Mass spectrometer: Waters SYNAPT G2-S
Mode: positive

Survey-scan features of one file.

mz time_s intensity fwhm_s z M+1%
489.068 1055 2.8e2 17 - -
99.084 1055 2.7e2 13 - -
147.162 1055 1.9e2 13 - -
371.105 1057 3.1e2 117 - -
445.129 1057 2.7e2 34 - -
332.758 1057 2.1e2 20 - -
694.210 1060 3.3e2 75 - -
261.130 1060 2.9e2 24 - -
243.284 1060 2.7e2 32 - -
324.207 1060 2.6e2 26 - -
515.246 1060 2.6e2 37 - -
210.181 1060 1.7e2 28 - -
75.083 1060 1.6e2 18 - -
332.932 1062 3.5e2 20 - -
343.018 1064 4.1e2 26 - -
722.533 1064 3.6e2 28 - -
951.328 1064 2.5e2 30 - -
929.831 1064 2.2e2 18 - -
357.014 1064 1.4e2 22 - -
376.362 1066 5.0e2 49 - -
381.256 1066 4.6e2 86 - -
178.118 1066 4.6e2 68 - -
505.116 1066 4.2e2 39 - -
920.756 1066 1.8e2 15 - -
803.675 1068 2.5e2 40 - -
1079.275 1068 1.4e2 17 - -
1098.374 1071 4.4e2 13 - -
1059.327 1071 4.0e2 18 - -
838.270 1071 3.5e2 24 - -
887.779 1071 3.4e2 51 - -
690.217 1071 3.1e2 16 - -
272.255 1071 2.8e2 13 - -
312.363 1071 2.6e2 53 - -
783.174 1071 1.8e2 19 - -
332.940 1073 4.1e2 34 - -
217.102 1073 3.4e2 24 - -
1003.248 1073 3.2e2 68 - -
259.282 1073 3.1e2 54 - -
333.038 1073 2.2e2 38 - -
270.314 1075 4.6e2 22 - -
516.258 1075 4.6e2 28 1 45
327.204 1077 4.5e2 32 - -
394.444 1077 3.5e2 30 - -
874.768 1077 3.3e2 36 - -
829.698 1077 2.9e2 60 - -
333.097 1077 2.5e2 26 - -
363.312 1077 1.9e2 39 - -
133.080 1079 3.9e2 24 - -
283.048 1079 3.8e2 32 - -
949.340 1079 3.8e2 24 - -
342.020 1079 3.5e2 51 - -
270.102 1079 3.0e2 24 - -
827.690 1079 2.5e2 30 - -
417.038 1079 2.4e2 17 - -
209.007 1079 2.3e2 15 - -
489.065 1081 4.0e2 46 - -
986.316 1081 3.7e2 20 - -
156.036 1081 3.4e2 9 - -
381.252 1081 3.3e2 15 - -
871.735 1081 2.6e2 20 - -
358.371 1081 2.5e2 56 - -
928.229 1084 4.3e2 38 - -
243.285 1084 3.9e2 78 - -
1059.354 1084 3.5e2 19 - -
472.460 1084 3.3e2 11 - -
181.029 1084 3.0e2 15 - -
409.289 1084 2.9e2 53 - -
324.989 1084 2.1e2 22 - -
177.873 1084 1.6e2 9 - -
873.309 1086 5.3e2 26 - -
1060.339 1086 4.0e2 71 - -
854.202 1086 3.5e2 51 - -
332.995 1086 3.2e2 32 - -
333.071 1086 3.0e2 22 - -
139.118 1086 2.5e2 20 - -
113.109 1086 2.5e2 36 - -
780.178 1088 5.4e2 38 - -
504.121 1088 4.8e2 40 - -
368.428 1088 4.4e2 28 - -
846.732 1088 4.1e2 26 - -
333.047 1088 3.7e2 15 - -
539.250 1088 3.7e2 28 - -
332.452 1088 3.2e2 19 - -
552.655 1088 2.9e2 36 - -
333.009 1088 2.7e2 28 - -
523.317 1088 2.6e2 25 - -
332.973 1088 2.3e2 19 - -
300.327 1088 2.3e2 19 - -
899.772 1090 3.2e2 30 - -
1149.299 1090 3.0e2 17 - -
500.494 1090 2.8e2 21 - -
363.377 1090 2.4e2 15 - -
100.105 1092 4.0e2 83 - -
327.203 1092 3.1e2 23 - -
374.347 1092 3.1e2 55 - -
668.642 1092 2.2e2 13 - -
364.326 1094 3.5e2 100 - -
1078.276 1094 3.0e2 22 - -
59.053 1094 2.7e2 17 - -
402.365 1094 2.7e2 17 - -
261.131 1094 2.2e2 19 - -
333.054 1097 3.3e2 15 - -
1060.355 1097 3.0e2 17 - -
782.183 1097 2.6e2 30 - -
318.317 1097 2.0e2 23 - -
141.132 1099 2.8e2 75 - -
922.778 1099 1.9e2 17 - -
732.164 1101 5.5e2 64 - -
202.178 1101 4.7e2 13 - -
689.220 1101 4.5e2 76 - -
732.568 1101 2.8e2 30 - -
517.260 1101 2.2e2 21 - -
526.446 1101 2.2e2 15 - -
722.539 1101 2.0e2 15 - -
912.295 1101 1.9e2 13 - -
346.313 1103 5.6e2 32 - -
929.227 1103 5.1e2 47 - -
928.228 1103 4.8e2 23 - -
430.395 1103 2.3e2 15 - -
445.092 1103 2.3e2 21 - -
270.313 1105 4.5e2 29 - -
332.942 1105 4.4e2 17 - -
901.790 1105 4.0e2 26 - -
1077.272 1105 3.8e2 32 - -
869.732 1105 3.6e2 60 - -
322.834 1105 3.3e2 25 - -
156.036 1105 3.3e2 38 - -
403.418 1105 2.5e2 59 - -
124.081 1107 5.4e2 32 - -
576.872 1107 4.5e2 56 - -
1151.310 1107 3.5e2 36 - -
332.899 1107 3.1e2 11 - -
266.998 1107 2.9e2 15 - -
326.967 1107 2.9e2 38 - -
505.116 1107 2.9e2 32 - -
130.152 1107 2.7e2 21 - -
333.031 1107 2.6e2 32 - -
520.344 1107 2.4e2 25 - -
371.234 1107 2.1e2 17 - -
921.769 1111 4.5e2 73 - -
1079.283 1111 2.8e2 25 - -
706.147 1113 4.4e2 19 - -
1004.251 1113 4.4e2 32 - -
694.208 1113 3.0e2 38 - -
389.400 1113 3.0e2 58 - -
871.740 1113 2.7e2 30 - -
541.277 1113 2.3e2 23 - -
703.545 1113 2.1e2 21 - -
147.163 1115 3.3e2 30 - -
332.963 1115 3.0e2 55 - -
376.360 1115 2.9e2 17 - -
841.699 1115 2.4e2 64 - -
774.263 1117 2.6e2 17 - -
374.380 1117 2.0e2 25 - -
381.257 1119 4.7e2 38 - -
539.176 1119 4.4e2 100 - -
928.235 1119 4.4e2 40 - -
873.775 1119 3.9e2 11 - -
985.308 1119 3.9e2 44 1 69
711.227 1119 3.8e2 36 - -
332.380 1119 3.6e2 29 - -
929.832 1119 3.4e2 21 1 71
130.135 1119 2.9e2 70 - -
910.315 1119 2.7e2 34 - -
803.681 1119 2.3e2 29 - -
332.996 1122 3.6e2 25 - -
436.732 1122 2.9e2 21 - -
501.291 1122 2.9e2 27 - -
409.284 1122 2.9e2 38 - -
432.713 1122 1.9e2 29 - -
282.051 1124 5.4e2 35 - -
763.250 1124 5.1e2 79 - -
520.148 1124 4.6e2 17 - -
363.376 1124 4.3e2 55 - -
1002.255 1124 4.3e2 29 - -
901.807 1124 3.0e2 15 - -
333.054 1124 2.8e2 17 - -
139.117 1124 2.2e2 19 - -
332.792 1124 2.1e2 21 - -
84.074 1126 5.3e2 31 - -
1133.353 1126 3.7e2 25 - -
430.448 1126 3.1e2 51 - -
733.166 1126 3.0e2 45 - -
261.128 1126 2.6e2 27 - -
332.909 1126 2.6e2 25 - -
832.723 1126 2.2e2 17 - -
332.764 1126 2.2e2 15 - -
181.029 1126 2.1e2 23 - -
504.118 1128 3.8e2 78 - -
365.160 1128 3.8e2 17 - -
929.239 1128 2.8e2 8 - -
327.202 1128 2.3e2 8 - -
239.146 1128 2.1e2 21 - -
113.109 1128 1.6e2 17 - -
332.669 1130 3.4e2 19 - -
333.079 1130 3.0e2 27 - -
1003.261 1130 2.9e2 13 - -
472.460 1130 2.7e2 30 - -
400.991 1130 2.4e2 25 - -
721.533 1132 4.3e2 82 1 71
552.656 1132 4.0e2 64 - -
1002.242 1132 3.7e2 21 - -
895.747 1132 3.6e2 9 - -
332.811 1132 3.4e2 42 - -
376.361 1135 5.0e2 49 - -
91.047 1135 3.6e2 160 - -
333.065 1135 2.9e2 13 - -
1023.352 1135 2.8e2 17 - -
98.968 1135 2.6e2 36 - -
766.297 1137 4.5e2 51 - -
782.179 1137 4.5e2 40 - -
332.981 1137 4.0e2 11 - -
75.084 1137 2.9e2 19 - -
923.252 1137 2.4e2 21 - -
333.116 1139 3.0e2 29 - -
219.184 1139 2.3e2 29 - -
711.234 1141 3.1e2 40 - -
1134.361 1141 2.6e2 13 - -
326.967 1141 2.4e2 27 - -
521.150 1141 2.3e2 27 - -
1005.248 1141 2.2e2 17 - -
876.301 1141 2.1e2 17 - -
957.864 1141 1.9e2 21 - -
408.367 1143 4.3e2 53 - -
911.293 1143 4.1e2 61 - -
1152.309 1143 3.6e2 33 - -
120.975 1143 2.5e2 104 - -
523.316 1143 2.2e2 13 - -
286.309 1145 3.5e2 100 - -
929.819 1145 3.3e2 17 - -
457.280 1145 2.2e2 25 - -
130.153 1145 2.1e2 15 - -
202.177 1149 5.2e2 66 - -
430.096 1149 4.2e2 36 - -
895.750 1149 2.8e2 19 - -
472.701 1149 2.4e2 19 - -
591.404 1149 2.1e2 15 - -
539.182 1151 4.3e2 29 - -
1004.243 1151 3.4e2 23 - -
504.650 1151 2.7e2 25 - -
1058.329 1152 5.3e2 25 - -
283.048 1152 4.2e2 34 - -
543.580 1152 2.1e2 27 - -
530.541 1154 4.2e2 112 - -
1132.348 1154 3.8e2 33 - -
332.927 1154 3.6e2 40 - -
332.963 1154 3.5e2 13 - -
474.476 1154 3.5e2 123 - -
367.417 1154 3.2e2 23 - -
930.830 1154 2.7e2 19 - -
1154.306 1154 2.6e2 40 - -
342.020 1154 2.4e2 17 - -
870.487 1154 2.0e2 17 - -
1150.302 1156 4.7e2 62 - -
364.845 1156 4.2e2 19 - -
817.693 1156 3.5e2 17 - -
505.118 1156 3.4e2 35 - -
950.327 1156 3.4e2 13 - -
332.382 1156 3.0e2 36 - -
927.224 1158 5.3e2 19 - -
414.738 1158 3.8e2 21 - -
633.131 1162 5.5e2 31 - -
394.446 1162 4.5e2 91 - -
783.180 1162 3.6e2 28 - -
320.295 1162 3.2e2 17 - -
1004.259 1162 2.8e2 9 - -
488.678 1162 2.6e2 15 - -
528.526 1164 4.2e2 180 - -
312.362 1164 3.5e2 13 - -
1021.347 1164 3.2e2 47 - -
929.831 1164 3.2e2 44 - -
871.752 1164 2.9e2 17 - -
818.700 1164 2.3e2 17 - -
898.773 1164 2.2e2 23 - -
277.102 1166 4.2e2 25 - -
472.461 1166 2.4e2 21 - -
113.108 1168 3.0e2 21 - -
837.269 1170 3.5e2 82 - -
430.448 1170 2.3e2 13 - -
694.209 1170 2.0e2 27 - -
711.238 1173 3.9e2 27 - -
732.154 1173 3.2e2 15 - -
100.105 1175 3.1e2 17 - -
245.230 1175 3.1e2 30 - -
633.136 1177 5.0e2 19 1 43
763.241 1177 3.6e2 15 - -
332.457 1177 3.0e2 27 - -
346.351 1179 4.8e2 17 - -
566.640 1179 2.6e2 23 - -
342.019 1179 2.3e2 11 - -
181.027 1179 2.0e2 11 - -
930.228 1181 4.6e2 78 - -
519.152 1181 4.4e2 93 - -
479.286 1181 3.7e2 38 - -
141.132 1181 3.1e2 55 - -
432.711 1181 2.9e2 21 - -
306.859 1181 2.8e2 17 - -
462.749 1181 2.6e2 21 - -
1059.343 1183 4.2e2 65 - -
412.744 1183 4.1e2 66 - -
332.307 1183 3.9e2 27 - -
240.228 1183 3.6e2 36 - -
832.526 1183 2.2e2 21 - -
446.688 1186 3.7e2 30 - -
523.315 1186 3.4e2 42 - -
430.100 1186 2.9e2 19 - -
480.719 1186 2.9e2 23 - -
374.383 1186 2.7e2 15 - -
430.720 1186 2.7e2 19 - -
831.715 1188 4.6e2 65 - -
368.428 1188 4.5e2 73 - -
1153.298 1188 3.7e2 33 - -
408.370 1188 3.3e2 21 - -
452.707 1188 3.0e2 21 - -
422.756 1190 3.4e2 49 - -
283.048 1190 2.9e2 23 - -
542.704 1192 3.2e2 21 - -
333.071 1192 3.1e2 17 - -
911.299 1192 2.7e2 8 - -
634.132 1194 3.0e2 32 - -
568.633 1194 2.7e2 34 - -
762.595 1196 2.6e2 19 - -
611.373 1196 2.1e2 19 - -
332.931 1200 3.5e2 33 - -
332.789 1200 3.2e2 19 - -
428.720 1200 3.2e2 85 - -
1138.367 1200 2.8e2 25 - -
129.096 1200 2.4e2 19 - -
358.773 1202 4.7e2 103 - -
332.892 1202 4.0e2 27 - -
171.144 1202 3.9e2 34 - -
332.956 1202 3.6e2 38 - -
504.120 1202 3.5e2 42 - -
839.546 1202 2.7e2 23 - -
910.282 1202 2.6e2 13 - -
984.327 1204 5.3e2 21 - -
674.604 1204 3.6e2 28 - -
277.104 1204 3.4e2 40 - -
430.447 1204 3.3e2 25 - -
895.757 1204 2.6e2 23 - -
711.230 1204 2.6e2 23 - -
499.163 1204 2.2e2 55 - -
340.799 1206 3.1e2 29 - -
181.029 1206 3.1e2 36 - -
333.360 1206 2.8e2 36 - -
290.800 1206 2.8e2 74 - -
502.509 1206 2.3e2 38 - -
782.173 1208 4.0e2 25 - -
332.898 1208 3.7e2 29 - -
444.778 1208 2.4e2 29 - -
213.237 1208 2.2e2 28 - -
349.330 1208 2.1e2 42 - -
571.616 1211 5.5e2 19 - -
389.401 1211 4.6e2 44 - -
488.677 1211 4.1e2 41 - -
1079.272 1211 3.5e2 29 - -
689.222 1211 3.5e2 59 - -
538.168 1211 3.3e2 19 - -
616.644 1211 3.1e2 17 - -
403.419 1211 3.0e2 34 - -
333.057 1211 2.9e2 17 - -
913.497 1211 2.4e2 19 - -
558.678 1213 5.2e2 76 - -
332.922 1213 5.1e2 15 - -
614.193 1213 4.6e2 32 - -
300.811 1213 4.6e2 105 - -
333.038 1213 2.9e2 13 - -
1004.248 1215 3.7e2 29 - -
574.713 1215 2.9e2 13 - -
783.178 1217 3.2e2 15 - -
346.348 1219 4.4e2 70 - -
104.100 1219 4.2e2 76 - -
412.744 1219 4.1e2 23 - -
897.535 1219 2.6e2 15 - -
316.838 1221 4.2e2 21 - -
947.334 1221 4.2e2 11 - -
633.132 1224 5.2e2 45 - -
453.218 1224 4.1e2 82 - -
332.992 1224 3.8e2 11 - -
918.499 1224 3.0e2 15 - -
567.343 1224 2.7e2 19 - -
409.188 1226 4.5e2 89 - -
111.084 1226 4.4e2 38 - -
492.703 1226 4.0e2 36 - -
817.698 1226 3.8e2 21 - -
536.687 1226 3.7e2 38 - -
929.834 1226 2.9e2 31 - -
1058.331 1226 2.9e2 13 - -
616.640 1226 2.4e2 21 - -
332.834 1228 2.6e2 23 - -
860.533 1228 2.6e2 23 - -
428.721 1230 4.6e2 23 - -
512.667 1230 3.8e2 51 - -
614.202 1232 5.6e2 11 - -
389.403 1232 4.7e2 25 - -
542.704 1232 4.4e2 31 - -
462.746 1232 3.2e2 25 - -
845.730 1232 3.1e2 51 - -
574.653 1232 2.7e2 19 - -
332.817 1234 5.4e2 13 - -
